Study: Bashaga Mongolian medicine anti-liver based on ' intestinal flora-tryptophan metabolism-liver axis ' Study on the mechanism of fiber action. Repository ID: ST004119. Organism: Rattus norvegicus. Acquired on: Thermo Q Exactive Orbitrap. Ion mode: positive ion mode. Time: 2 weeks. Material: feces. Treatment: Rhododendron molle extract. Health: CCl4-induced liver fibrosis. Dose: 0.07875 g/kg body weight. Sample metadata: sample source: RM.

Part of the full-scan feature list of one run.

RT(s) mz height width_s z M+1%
685 703.475 1.7e6 15 1 46
685 677.479 1.6e6 9 - -
685 263.237 1.4e6 9 - -
685 663.449 1.0e6 9 - -
685 330.300 7.5e5 6 - -
685 537.535 5.4e5 21 - -
685 296.295 4.9e5 13 - -
685 379.336 4.6e5 15 - -
685 490.309 3.8e5 21 - -
685 385.346 3.8e5 19 - -
685 142.991 2.9e5 23 - -
687 641.434 2.0e6 9 - -
687 633.453 1.6e6 9 - -
687 935.591 1.3e6 6 - -
687 409.383 8.9e5 21 1 26
687 644.416 6.6e5 11 - -
687 427.393 6.2e5 45 - -
687 395.331 4.3e5 19 - -
687 403.748 3.5e5 15 - -
689 619.421 2.6e6 9 2 68
689 589.428 2.3e6 9 1 29
689 621.899 1.9e6 9 2 67
689 481.365 1.8e6 19 - -
689 886.609 1.8e6 9 - -
689 602.363 1.3e6 6 1 30
689 441.373 1.0e6 17 - -
689 661.406 4.4e5 104 - -
689 477.318 4.1e5 32 - -
691 842.582 2.2e6 9 - -
691 580.351 2.1e6 6 2 56
691 200.228 1.9e6 64 - -
691 803.512 1.7e6 6 - -
691 488.395 7.7e5 11 - -
691 327.253 5.4e5 17 - -
691 285.242 4.4e5 34 - -
691 506.353 3.7e5 21 - -
691 116.107 3.5e5 40 - -
691 336.238 2.4e5 11 - -
693 553.884 2.5e6 9 - -
693 501.376 2.3e6 13 1 32
693 371.101 1.9e6 11 - -
693 558.338 1.5e6 6 - -
693 554.176 1.4e6 6 - -
693 645.469 8.3e5 47 1 43
693 559.517 8.3e5 47 - -
693 509.344 7.5e5 9 - -
693 559.131 7.4e5 11 - -
693 447.346 6.8e5 21 - -
693 429.336 4.5e5 15 - -
693 341.284 4.3e5 11 - -
693 643.454 4.3e5 34 - -
693 631.454 4.1e5 23 - -
693 605.423 2.9e5 26 - -
696 531.369 2.5e6 8 2 75
696 203.179 2.4e6 8 - -
696 408.368 2.0e6 11 - -
696 391.342 1.9e6 11 - -
696 347.316 1.8e6 11 1 29
696 315.268 1.7e6 8 - -
696 175.148 1.7e6 8 - -
696 193.159 1.6e6 11 - -
696 191.179 1.5e6 8 - -
696 229.195 1.4e6 8 - -
696 233.190 1.4e6 11 - -
696 284.295 1.4e6 11 - -
696 457.329 1.3e6 8 - -
696 536.324 1.2e6 8 - -
696 215.179 1.1e6 11 - -
696 231.211 1.1e6 8 - -
696 133.101 1.0e6 8 - -
696 247.206 9.9e5 8 - -
696 364.342 9.8e5 13 - -
696 205.195 9.6e5 8 - -
696 257.226 9.5e5 8 - -
696 163.148 9.5e5 8 - -
696 201.164 8.4e5 6 - -
696 245.226 7.8e5 19 - -
696 435.368 7.1e5 11 - -
696 109.102 6.4e5 17 - -
696 161.133 5.8e5 17 - -
696 228.196 5.8e5 23 - -
696 481.314 5.5e5 13 - -
696 147.117 4.8e5 8 - -
696 121.101 4.4e5 23 - -
696 417.336 4.2e5 15 - -
696 611.427 3.7e5 19 - -
696 549.340 3.4e5 15 - -
698 400.378 1.7e6 8 - -
698 491.334 1.7e6 13 - -
698 613.444 1.5e6 30 - -
698 509.357 1.2e6 6 1 43
698 451.303 9.3e5 30 - -
698 691.513 6.4e5 28 - -
698 325.271 4.8e5 8 - -
698 663.480 4.3e5 26 - -
698 119.086 4.2e5 19 - -
698 271.242 4.1e5 11 - -
698 454.322 4.0e5 30 - -
698 526.519 3.5e5 11 - -
698 591.334 2.9e5 15 - -
